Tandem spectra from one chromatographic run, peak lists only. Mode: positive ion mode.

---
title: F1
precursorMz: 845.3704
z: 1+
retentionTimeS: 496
mzs: [194.877, 251.139, 275.125, 319.153, 363.179, 381.191, 425.217, 443.145, 469.236, 487.172, 601.457, 845.372]
intensities: [5, 6, 6, 36, 42, 48, 84, 17, 12, 30, 6, 100]

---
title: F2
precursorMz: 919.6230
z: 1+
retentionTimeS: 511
mzs: [126.128, 165.127, 239.212, 267.205, 279.162, 296.163, 409.247, 522.329, 653.427, 919.614]
intensities: [6, 6, 8, 8, 7, 14, 18, 17, 100, 11]

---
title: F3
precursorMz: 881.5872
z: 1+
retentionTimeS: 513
mzs: [115.087, 116.071, 140.996, 141.139, 164.885, 349.287, 367.298, 385.309, 460.762, 470.425]
intensities: [100, 5, 4, 3, 3, 18, 45, 86, 5, 6]

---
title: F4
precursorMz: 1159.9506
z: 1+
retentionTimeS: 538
mzs: [115.086, 116.070, 133.096, 157.097, 333.291, 351.301, 369.311, 370.295, 387.322]
intensities: [57, 5, 3, 2, 3, 16, 38, 3, 100]

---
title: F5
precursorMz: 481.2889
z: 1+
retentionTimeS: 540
mzs: [82.951, 140.071, 166.030, 174.129, 198.245, 209.091, 264.195, 267.086, 290.212, 319.240, 335.233, 349.246, 361.250, 363.264, 391.262, 419.055, 451.283, 481.295]
intensities: [5, 6, 5, 7, 6, 20, 8, 6, 65, 25, 10, 6, 31, 7, 52, 5, 21, 100]

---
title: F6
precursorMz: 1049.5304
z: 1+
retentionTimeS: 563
mzs: [226.069, 438.284, 536.259]
intensities: [26, 100, 36]

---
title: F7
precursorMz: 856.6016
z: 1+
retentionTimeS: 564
mzs: [296.295, 325.321, 326.305, 343.332]
intensities: [72, 100, 9, 78]

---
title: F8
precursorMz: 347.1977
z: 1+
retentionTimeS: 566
mzs: [70.883, 79.975, 159.093, 160.101, 163.087, 172.113, 186.117, 191.083, 201.140, 237.010, 245.131, 261.126, 272.895]
intensities: [4, 4, 14, 27, 6, 8, 6, 16, 100, 4, 41, 17, 4]

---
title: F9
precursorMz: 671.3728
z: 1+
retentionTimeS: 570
mzs: [82.989, 109.912, 136.037, 142.026, 153.902, 184.219, 390.264, 392.279, 405.312, 435.287, 445.525, 450.308, 451.316, 480.324, 491.315, 505.325, 540.340, 551.334, 553.346, 581.344, 611.538, 635.469, 653.477, 671.376]
intensities: [4, 5, 14, 43, 5, 4, 8, 100, 15, 14, 4, 21, 6, 8, 7, 6, 26, 20, 7, 42, 5, 12, 42, 66]

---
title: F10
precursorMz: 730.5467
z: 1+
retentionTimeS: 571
mzs: [86.092, 86.098, 95.087, 148.079, 149.135, 164.933, 179.121, 199.054, 200.110, 268.270, 292.207, 297.297, 298.170, 315.308, 445.352, 447.308, 460.837, 462.379, 540.430, 589.534]
intensities: [12, 36, 18, 13, 6, 5, 17, 6, 9, 25, 9, 27, 6, 15, 12, 18, 6, 19, 6, 100]

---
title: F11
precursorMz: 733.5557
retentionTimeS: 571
mzs: [83.086, 89.061, 90.064, 95.087, 97.102, 109.102, 133.088, 144.816, 177.115, 244.084, 301.775, 308.712, 378.323, 589.836, 591.547, 592.549]
intensities: [5, 16, 3, 10, 4, 6, 11, 3, 3, 3, 2, 3, 4, 3, 9, 100]

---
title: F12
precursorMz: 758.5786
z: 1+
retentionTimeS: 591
mzs: [86.096, 95.086, 97.101, 109.101, 117.017, 195.003, 196.007, 234.937, 296.297, 339.294, 458.054, 495.304, 564.510, 571.481, 617.553, 648.180]
intensities: [6, 4, 3, 4, 2, 100, 9, 4, 5, 4, 4, 4, 14, 4, 46, 4]

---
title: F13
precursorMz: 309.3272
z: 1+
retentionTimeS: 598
mzs: [59.049, 69.070, 79.054, 81.070, 83.086, 95.085, 109.064, 115.039, 119.086, 121.102, 133.101, 137.060, 163.148, 165.055, 193.123, 221.118, 237.150, 249.187, 268.105, 309.328]
intensities: [8, 5, 4, 6, 11, 6, 4, 13, 6, 8, 8, 14, 5, 6, 13, 7, 7, 5, 4, 100]

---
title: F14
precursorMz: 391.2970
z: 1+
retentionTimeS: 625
mzs: [137.068, 179.079, 391.293]
intensities: [35, 11, 100]

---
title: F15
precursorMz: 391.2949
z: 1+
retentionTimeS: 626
mzs: [137.068, 179.079, 391.294]
intensities: [38, 11, 100]

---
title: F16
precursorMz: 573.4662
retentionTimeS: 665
mzs: [87.044, 89.059, 90.063, 91.064, 133.085, 134.089, 135.090, 136.093, 177.112, 178.115, 179.117, 285.181, 329.206, 371.228, 372.231, 373.233, 374.236]
intensities: [5, 100, 30, 14, 47, 24, 15, 4, 9, 7, 4, 2, 3, 2, 11, 25, 20]

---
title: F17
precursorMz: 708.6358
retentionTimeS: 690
mzs: [87.046, 89.061, 133.088, 177.116, 195.126, 221.142, 239.154, 283.182, 327.161, 327.208, 383.148, 439.213, 495.276, 551.340, 607.404, 663.467, 708.642]
intensities: [3, 100, 64, 11, 2, 3, 5, 6, 3, 67, 3, 12, 35, 19, 14, 12, 11]

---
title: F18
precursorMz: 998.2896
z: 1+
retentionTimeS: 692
mzs: [149.045, 167.056, 203.846, 223.065, 224.069, 225.044, 239.096, 268.980, 281.052, 282.052, 285.011, 286.011, 299.063, 300.065, 341.020, 355.071, 356.072, 356.112, 359.029, 360.028, 371.104, 372.103, 429.091, 430.092, 446.122, 559.523, 741.817, 831.725]
intensities: [20, 5, 5, 14, 6, 16, 6, 16, 31, 10, 55, 23, 49, 20, 17, 100, 55, 6, 55, 18, 30, 15, 31, 21, 9, 11, 7, 7]

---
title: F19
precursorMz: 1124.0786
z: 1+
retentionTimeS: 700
mzs: [168.167, 169.904, 191.920, 559.516, 560.417, 560.520, 587.548, 588.551, 741.523, 862.028]
intensities: [2, 2, 3, 97, 4, 99, 98, 100, 3, 3]

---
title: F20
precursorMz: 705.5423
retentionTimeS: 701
mzs: [81.071, 87.046, 89.055, 89.062, 90.065, 91.066, 95.087, 102.030, 109.103, 115.078, 115.114, 117.094, 133.089, 134.092, 152.935, 155.013, 173.158, 175.137, 177.117, 178.119, 218.770, 233.179, 501.419, 505.321, 506.325, 537.499, 563.511, 564.523]
intensities: [11, 14, 13, 79, 19, 8, 9, 5, 12, 15, 9, 39, 43, 10, 5, 12, 23, 18, 6, 5, 5, 11, 7, 11, 11, 12, 7, 100]

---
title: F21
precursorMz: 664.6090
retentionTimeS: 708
mzs: [87.044, 89.060, 117.092, 133.087, 177.114, 195.124, 239.151, 283.124, 283.178, 383.145, 384.148, 439.209, 440.212, 495.271, 496.274, 551.334, 552.338, 608.400, 664.615]
intensities: [3, 100, 2, 65, 13, 7, 6, 2, 98, 4, 5, 5, 8, 10, 25, 3, 13, 10, 7]

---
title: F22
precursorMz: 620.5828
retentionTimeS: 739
mzs: [89.059, 133.086, 151.096, 177.112, 195.123, 239.149, 620.581]
intensities: [71, 51, 5, 7, 7, 100, 3]

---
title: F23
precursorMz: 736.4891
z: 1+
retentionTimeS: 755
mzs: [89.061, 95.087, 176.995, 415.133, 415.231, 427.231, 563.515, 564.518]
intensities: [3, 3, 6, 3, 100, 26, 18, 6]

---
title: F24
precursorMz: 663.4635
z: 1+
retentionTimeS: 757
mzs: [89.059, 133.086, 327.078, 383.142, 439.204, 495.266, 551.329, 607.392, 663.465]
intensities: [2, 1, 3, 10, 25, 48, 23, 15, 100]

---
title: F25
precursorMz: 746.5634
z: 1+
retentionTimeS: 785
mzs: [87.045, 89.061, 105.002, 131.072, 133.088, 175.100, 177.115, 221.142, 283.181, 503.316, 547.343, 605.553]
intensities: [13, 100, 2, 3, 62, 3, 14, 4, 2, 2, 24, 2]

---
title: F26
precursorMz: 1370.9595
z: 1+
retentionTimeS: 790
mzs: [327.078, 383.142, 439.204, 495.266, 551.328, 607.391, 663.453, 708.510]
intensities: [2, 6, 23, 86, 60, 60, 100, 19]

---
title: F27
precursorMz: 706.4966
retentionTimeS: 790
mzs: [89.061, 383.149, 439.213, 495.150, 495.190, 495.276, 551.340, 563.514, 565.521, 607.404, 663.467]
intensities: [2, 9, 36, 3, 4, 100, 59, 3, 6, 47, 33]

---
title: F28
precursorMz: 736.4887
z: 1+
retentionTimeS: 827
mzs: [89.061, 95.087, 176.996, 415.133, 415.231, 427.231, 563.514, 564.518]
intensities: [2, 4, 6, 3, 100, 26, 19, 11]

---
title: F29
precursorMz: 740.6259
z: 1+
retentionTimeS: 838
mzs: [87.045, 89.061, 95.087, 101.061, 109.103, 113.134, 117.093, 119.072, 127.077, 131.072, 133.088, 149.083, 151.151, 171.104, 175.099, 177.115, 195.126, 215.132, 221.142, 239.153, 245.216, 313.192, 351.281, 425.320, 499.357, 537.448, 611.485, 723.610]
intensities: [17, 100, 16, 12, 6, 7, 8, 6, 4, 6, 70, 7, 11, 4, 4, 11, 5, 5, 13, 24, 8, 5, 11, 7, 10, 5, 13, 5]

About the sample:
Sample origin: Burkholderia
Acquired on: Orbitrap ID-X
Run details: medium: M20; method: Orbitrap ID-X LC-MS/MS; extract: butanol
Dataset: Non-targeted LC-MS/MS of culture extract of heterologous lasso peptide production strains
